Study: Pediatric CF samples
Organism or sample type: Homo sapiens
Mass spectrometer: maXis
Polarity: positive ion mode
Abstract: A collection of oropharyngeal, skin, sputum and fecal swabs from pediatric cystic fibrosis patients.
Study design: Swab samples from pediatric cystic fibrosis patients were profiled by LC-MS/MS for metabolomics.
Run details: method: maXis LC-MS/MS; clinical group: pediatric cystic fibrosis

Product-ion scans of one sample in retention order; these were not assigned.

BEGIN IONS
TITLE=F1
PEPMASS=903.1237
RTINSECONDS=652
117.092 270
175.133 272
186.123 243
215.151 332
233.175 368
273.180 348
291.217 248
447.286 262
505.331 211
563.379 393
621.414 335
738.500 220
764.558 534
900.137 290
900.650 999
901.142 543
901.617 491
903.122 821
END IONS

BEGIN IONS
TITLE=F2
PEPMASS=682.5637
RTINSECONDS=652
123.076 61
151.113 45
167.056 41
243.101 52
261.149 92
284.263 43
337.104 439
338.103 138
339.109 61
365.133 999
366.137 381
367.136 140
399.202 55
401.227 191
679.553 90
680.550 117
682.564 795
END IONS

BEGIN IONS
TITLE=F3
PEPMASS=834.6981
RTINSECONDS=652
133.083 89
309.276 999
310.278 218
313.211 40
327.196 43
365.135 69
764.562 593
765.565 276
765.620 47
766.568 81
793.850 43
831.610 47
831.660 68
832.555 42
832.599 47
832.691 81
834.695 216
END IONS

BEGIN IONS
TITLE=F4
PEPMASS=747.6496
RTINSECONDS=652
263.253 67
309.277 999
310.279 264
311.294 314
312.296 55
337.105 54
745.514 128
END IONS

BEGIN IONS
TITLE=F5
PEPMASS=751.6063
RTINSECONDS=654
172.103 30
195.101 39
213.192 27
227.195 40
309.279 85
310.280 113
311.292 193
312.296 47
361.267 29
401.309 29
411.367 34
437.300 27
725.494 32
725.837 29
748.623 33
749.556 89
749.635 70
751.603 999
END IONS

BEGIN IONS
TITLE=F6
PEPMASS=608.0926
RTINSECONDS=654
117.091 526
175.130 527
186.121 439
233.174 641
313.195 319
389.251 999
390.258 331
409.263 310
445.276 347
447.290 755
448.301 343
505.332 777
506.338 317
563.377 630
605.443 567
605.498 811
606.448 545
606.489 738
END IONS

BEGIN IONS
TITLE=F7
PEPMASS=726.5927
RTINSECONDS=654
117.092 150
233.173 105
313.197 95
389.251 178
409.262 104
438.283 111
447.293 222
467.301 104
467.802 98
496.330 257
505.336 155
554.370 97
563.374 124
679.463 151
680.460 117
723.574 218
724.582 112
726.592 999
END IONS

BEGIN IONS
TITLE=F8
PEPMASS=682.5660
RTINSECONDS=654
337.105 441
338.104 110
339.109 59
355.076 50
365.136 999
366.138 361
367.141 103
401.228 70
643.432 43
679.546 77
682.565 693
END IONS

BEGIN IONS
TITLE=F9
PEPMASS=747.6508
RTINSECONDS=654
309.278 999
310.281 185
311.293 174
312.296 45
337.110 42
745.551 105
END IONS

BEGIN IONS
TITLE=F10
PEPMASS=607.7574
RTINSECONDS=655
115.076 535
117.090 999
175.136 585
186.127 315
211.092 306
233.171 467
244.165 459
313.198 458
331.211 312
389.248 864
409.269 496
447.288 985
448.300 308
467.301 310
503.319 313
505.330 588
563.373 731
605.485 785
END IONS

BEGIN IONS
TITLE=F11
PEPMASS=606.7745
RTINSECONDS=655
117.094 553
175.133 677
186.121 372
209.115 446
233.173 419
313.192 284
331.206 282
389.248 773
409.264 432
445.276 341
447.293 999
467.304 352
503.319 333
505.334 718
561.354 317
563.374 743
603.461 449
604.458 334
END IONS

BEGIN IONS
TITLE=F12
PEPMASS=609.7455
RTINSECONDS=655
117.093 434
157.121 175
175.134 284
313.197 168
380.248 170
389.250 358
409.263 253
438.285 260
445.279 184
447.295 181
447.316 201
448.304 195
505.339 176
545.363 176
563.375 327
607.456 399
607.487 359
609.748 999
END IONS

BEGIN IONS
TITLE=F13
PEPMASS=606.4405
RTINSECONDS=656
115.074 604
117.092 400
157.122 329
175.133 745
186.123 511
211.093 384
233.175 885
291.213 321
313.198 320
319.181 343
365.132 571
389.247 999
447.289 888
496.331 327
505.335 992
563.378 722
603.457 769
604.459 729
END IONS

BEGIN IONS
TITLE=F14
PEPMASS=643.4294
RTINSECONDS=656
111.084 59
167.111 83
233.077 259
263.167 54
319.237 57
325.187 81
333.168 113
337.109 60
339.255 57
359.179 68
365.134 92
385.241 78
389.225 74
406.349 58
411.355 77
412.369 96
641.468 152
643.433 999
END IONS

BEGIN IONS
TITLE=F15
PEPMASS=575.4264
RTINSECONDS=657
129.982 46
164.919 84
211.127 50
233.082 64
239.147 44
243.097 45
255.236 70
261.105 52
283.261 62
311.298 51
319.218 153
337.108 135
365.134 155
411.308 44
459.339 45
573.394 56
573.448 67
575.428 999
END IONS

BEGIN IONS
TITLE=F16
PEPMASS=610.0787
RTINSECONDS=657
117.090 508
157.123 392
175.132 409
211.090 306
215.145 520
273.166 296
309.164 324
389.248 687
409.763 277
447.290 843
448.296 376
467.300 633
505.340 401
563.365 326
607.476 684
607.497 683
608.505 715
610.078 999
END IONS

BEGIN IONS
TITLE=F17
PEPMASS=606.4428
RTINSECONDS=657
99.080 680
117.090 991
175.130 999
186.122 562
233.174 752
234.177 448
389.251 611
390.249 436
438.285 414
438.788 386
447.298 996
448.293 513
467.302 453
496.326 382
505.333 880
563.372 694
603.451 959
604.452 577
END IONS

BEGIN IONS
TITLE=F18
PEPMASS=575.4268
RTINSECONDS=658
133.079 58
161.128 53
192.148 48
269.257 49
308.248 50
311.294 157
312.329 51
313.308 71
319.216 55
331.059 59
337.102 70
337.169 71
338.101 85
365.133 147
367.356 81
381.221 65
573.415 201
575.425 999
END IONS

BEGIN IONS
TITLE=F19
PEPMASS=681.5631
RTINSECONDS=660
267.119 50
283.261 62
284.263 57
337.105 337
338.111 41
365.134 619
366.139 216
367.147 47
679.548 164
681.563 999
END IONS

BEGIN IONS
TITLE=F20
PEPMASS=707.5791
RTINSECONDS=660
227.204 24
243.096 25
309.280 55
310.281 44
311.292 134
312.294 43
313.302 24
349.205 23
365.135 571
366.079 24
366.142 136
641.467 31
704.525 51
705.491 28
705.556 30
705.594 25
707.581 999
END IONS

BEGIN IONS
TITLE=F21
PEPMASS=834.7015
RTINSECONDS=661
309.279 999
310.278 103
311.287 48
764.563 427
765.567 191
766.573 45
831.609 52
832.594 42
832.685 48
834.702 184
END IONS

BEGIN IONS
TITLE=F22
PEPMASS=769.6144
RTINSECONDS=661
95.085 44
97.105 30
184.075 53
234.077 32
255.231 35
275.161 40
275.237 32
283.262 220
284.270 96
337.097 45
411.370 46
630.455 49
765.569 317
765.856 34
766.579 230
766.685 49
767.600 426
769.619 999
END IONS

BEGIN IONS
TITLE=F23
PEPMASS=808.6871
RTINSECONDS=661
177.111 86
195.123 79
283.263 999
284.266 151
307.262 533
308.262 126
309.273 154
323.258 194
324.259 89
337.105 67
550.439 89
805.593 67
805.653 64
805.690 56
806.555 55
806.680 78
807.057 61
808.687 138
END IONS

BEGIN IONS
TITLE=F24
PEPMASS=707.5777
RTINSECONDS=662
185.128 33
227.198 40
309.274 95
310.284 50
311.293 285
312.298 95
365.134 660
366.136 150
420.289 27
441.314 27
643.440 33
705.514 45
707.578 999
END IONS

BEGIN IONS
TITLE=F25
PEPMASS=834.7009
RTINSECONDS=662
115.073 41
183.210 52
291.268 42
309.276 999
310.280 166
353.303 71
764.564 391
765.568 163
766.533 47
766.591 46
831.606 80
831.695 47
832.617 75
834.712 154
END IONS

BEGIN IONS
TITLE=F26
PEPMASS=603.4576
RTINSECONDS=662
175.135 124
211.092 79
233.172 78
283.261 116
297.279 182
313.206 118
317.169 311
319.185 999
320.191 95
365.135 198
371.241 87
389.260 181
447.296 255
505.347 138
561.360 79
563.390 78
601.447 186
603.455 509
END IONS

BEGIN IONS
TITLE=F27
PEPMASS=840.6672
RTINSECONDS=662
95.088 194
107.083 168
117.093 177
147.115 198
159.119 249
186.125 160
227.200 999
228.206 350
307.259 229
309.292 166
310.275 434
505.322 209
511.391 202
525.343 203
612.890 167
837.625 431
838.643 314
840.659 902
END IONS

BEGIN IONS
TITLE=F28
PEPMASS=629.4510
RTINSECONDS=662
109.064 77
151.092 80
205.195 106
209.114 90
233.075 393
251.926 80
259.126 90
283.262 999
307.265 106
309.285 85
317.177 119
319.152 77
328.298 81
345.196 121
347.214 89
609.736 110
627.468 177
629.453 525
END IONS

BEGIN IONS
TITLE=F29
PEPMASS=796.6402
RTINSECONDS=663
167.143 98
178.112 88
193.124 106
227.199 999
228.201 294
243.208 92
259.173 91
295.263 88
311.287 242
312.297 112
315.249 102
337.099 156
359.280 128
482.354 100
509.392 92
793.591 126
794.586 121
796.640 905
END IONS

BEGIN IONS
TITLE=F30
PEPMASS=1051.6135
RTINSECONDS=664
176.133 41
207.141 57
211.092 47
291.222 44
325.886 57
399.296 45
453.022 52
454.039 47
489.392 50
509.090 57
510.320 58
527.124 49
584.279 41
680.491 55
828.459 43
902.671 56
1049.600 248
1051.616 999
END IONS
